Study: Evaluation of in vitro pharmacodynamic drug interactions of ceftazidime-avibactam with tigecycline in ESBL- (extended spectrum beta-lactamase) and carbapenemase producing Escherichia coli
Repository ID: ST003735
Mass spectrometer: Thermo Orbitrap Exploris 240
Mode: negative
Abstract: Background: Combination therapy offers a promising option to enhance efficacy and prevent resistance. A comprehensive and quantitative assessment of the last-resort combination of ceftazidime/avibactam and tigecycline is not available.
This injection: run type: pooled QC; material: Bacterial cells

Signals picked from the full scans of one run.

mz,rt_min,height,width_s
61.0181,18.00,1.8e6,4
65.0146,18.00,4.0e5,4
194.9059,18.01,1.6e6,4
106.0411,18.01,4.9e5,3
146.9661,18.02,4.5e5,68
65.0145,18.04,5.3e5,2
145.0521,18.04,1.2e5,2
61.0181,18.06,1.9e6,4
116.9726,18.06,8.1e4,157
194.9059,18.10,1.7e6,6
65.0145,18.12,5.6e5,4
235.9537,18.14,2.3e5,224
194.9059,18.15,1.8e6,3
106.0411,18.18,7.1e5,3
65.0145,18.18,4.3e5,6
157.0521,18.19,1.0e5,16
73.0295,18.26,5.2e5,5
145.0521,18.26,1.1e5,3
106.0411,18.27,1.2e6,2
83.0251,18.27,9.3e5,4
172.9580,18.28,5.2e5,4
167.8368,18.30,2.8e5,11
106.0411,18.33,1.5e6,7
68.0142,18.33,4.1e5,3
61.0182,18.34,1.9e6,3
167.8368,18.37,3.6e5,6
172.9580,18.38,5.5e5,9
171.8319,18.38,1.3e5,10
61.0182,18.39,1.9e6,3
179.0383,18.39,2.0e5,48
65.0145,18.41,7.8e5,13
134.8948,18.43,2.5e5,19
61.0181,18.44,2.1e6,5
116.9286,18.44,7.3e5,89
106.0411,18.49,1.4e6,2
65.0145,18.50,6.8e5,9
167.8368,18.50,3.5e5,6
131.0364,18.50,8.6e4,5
61.0181,18.58,1.9e6,4
61.0181,18.60,2.1e6,9
196.9028,18.61,1.1e5,41
106.0411,18.62,1.2e6,2
65.0145,18.62,5.8e5,2
167.8368,18.63,3.7e5,4
171.8319,18.63,1.4e5,16
61.0181,18.67,2.1e6,6
106.0411,18.67,2.1e6,3
146.9661,18.68,3.1e5,7
83.0251,18.69,1.2e6,6
68.0142,18.69,2.7e5,19
131.0364,18.69,1.1e5,2
61.0182,18.72,2.0e6,3
91.0302,18.72,6.7e5,5
145.0521,18.72,5.7e5,6
132.0568,18.72,4.5e5,11
130.0412,18.72,3.5e5,7
118.0412,18.72,2.5e5,11
148.0518,18.72,2.5e5,9
159.0678,18.72,2.5e5,7
186.0787,18.72,2.3e5,8
136.0517,18.72,2.2e5,11
105.0459,18.72,2.0e5,10
147.0678,18.72,1.5e5,10
144.0568,18.72,1.4e5,7
198.0786,18.72,1.3e5,12
172.9580,18.73,4.7e5,47
85.9996,18.74,1.2e5,75
107.0364,18.75,7.2e5,6
65.9986,18.75,2.4e5,10
150.0674,18.75,1.4e5,10
108.0204,18.75,9.6e4,10
61.0181,18.76,2.0e6,6
109.0408,18.82,9.5e5,11
68.0142,18.82,4.8e5,7
134.8948,18.82,2.9e5,13
122.0361,18.82,1.8e5,9
107.0252,18.82,1.6e5,9
66.0098,18.82,1.4e5,8
116.0255,18.82,1.1e5,10
104.0255,18.82,8.6e4,4
65.0146,18.83,1.5e6,12
121.0521,18.83,1.6e5,10
175.0627,18.83,1.5e5,10
90.0098,18.83,1.1e5,4
134.0725,18.83,1.0e5,11
187.0627,18.83,9.0e4,4
184.0630,18.83,8.5e4,12
183.0677,18.83,8.0e4,4
171.8319,18.87,1.2e5,14
116.9286,18.88,7.6e5,44
60.0195,18.90,8.4e4,5
61.0181,18.91,2.1e6,11
83.0251,18.95,1.6e6,3
65.0145,18.95,1.4e6,7
107.0364,18.96,5.3e5,4
132.0568,18.96,3.6e5,4
130.0412,18.96,2.8e5,4
118.0412,18.96,2.4e5,4
123.0565,18.96,1.7e5,4
66.0098,18.96,1.2e5,6
146.0725,18.96,8.3e4,4
108.0204,18.96,8.3e4,5
116.0255,18.96,8.0e4,7
173.0834,18.97,9.9e4,7
187.0627,18.97,7.8e4,9
65.0145,18.99,1.2e6,4
90.0098,18.99,8.7e4,6
61.0181,19.00,2.0e6,5
73.0295,19.00,6.8e5,14
171.8319,19.01,1.4e5,9
167.8368,19.02,4.0e5,68
171.8319,19.06,1.2e5,5
65.0146,19.08,2.1e6,7
83.0251,19.08,2.0e6,7
107.0364,19.08,8.5e5,3
145.0521,19.08,6.5e5,3
132.0568,19.08,5.7e5,3
92.0255,19.08,4.8e5,3
130.0412,19.08,4.0e5,3
157.0521,19.08,3.7e5,3
131.0364,19.08,3.2e5,3
105.0459,19.08,2.7e5,3
66.0098,19.08,2.2e5,4
116.0255,19.08,1.7e5,3
90.0098,19.08,1.6e5,3
144.0568,19.08,1.5e5,3
104.0255,19.08,1.3e5,3
108.0204,19.08,1.3e5,4
177.0783,19.09,1.8e5,3
210.0787,19.09,1.7e5,4
183.0677,19.09,1.7e5,5
184.0631,19.09,1.5e5,3
237.0896,19.09,1.4e5,3
196.0630,19.09,1.3e5,3
216.0891,19.09,1.2e5,5
239.1052,19.09,1.1e5,3
243.1000,19.09,9.6e4,3
223.0740,19.09,9.4e4,2
174.0674,19.09,8.5e4,3
227.1052,19.09,7.9e4,3
73.0295,19.14,7.4e5,5
171.8320,19.18,1.4e5,7
134.0725,19.19,1.5e5,6
81.0459,19.19,1.2e5,4
90.0098,19.19,1.0e5,4
107.0364,19.20,7.8e5,5
145.0521,19.20,6.7e5,5
61.0182,19.22,2.1e6,3
61.0181,19.25,2.2e6,6
65.0146,19.25,1.7e6,8
90.0098,19.25,1.8e5,3
61.0182,19.27,2.1e6,3
116.9286,19.27,7.1e5,30
124.0517,19.29,6.1e5,4
107.0445,19.29,5.4e5,3
130.0412,19.29,4.3e5,3
90.0098,19.29,1.5e5,3
171.8320,19.32,1.3e5,8
101.0609,19.34,3.7e5,25
104.0255,19.35,1.4e5,3
107.0381,19.35,8.1e4,4
73.0295,19.38,8.0e5,10
61.0181,19.39,2.1e6,7
213.0895,19.40,2.8e5,3
210.0787,19.40,2.3e5,3
237.0895,19.40,1.4e5,5
169.0521,19.40,1.4e5,5
182.0475,19.40,1.0e5,3
252.1003,19.40,9.2e4,14
241.0845,19.40,8.5e4,3
255.1001,19.40,7.9e4,5
224.0943,19.40,7.7e4,8
251.1052,19.40,7.7e4,9
61.0182,19.46,2.1e6,2
85.0295,19.46,2.1e5,58
66.0098,19.50,2.7e5,2
109.0408,19.51,1.5e6,3
91.0302,19.51,1.4e6,2
107.0364,19.51,1.3e6,2
145.0520,19.51,1.1e6,2
132.0568,19.51,1.0e6,2
130.0411,19.51,7.2e5,2
171.0678,19.51,6.7e5,10
157.0521,19.51,6.5e5,4
68.0142,19.51,6.4e5,4
120.0568,19.51,5.8e5,2
186.0786,19.51,5.8e5,4
92.0254,19.51,5.7e5,2
131.0364,19.51,5.3e5,2
159.0677,19.51,5.3e5,4
118.0411,19.51,5.0e5,2
105.0459,19.51,4.3e5,2
133.0520,19.51,4.2e5,3
82.0299,19.51,4.0e5,3
148.0517,19.51,3.9e5,2
65.9986,19.51,3.6e5,2
67.0302,19.51,3.3e5,2
123.0565,19.51,3.3e5,3
198.0786,19.51,3.3e5,10
97.0408,19.51,3.2e5,2
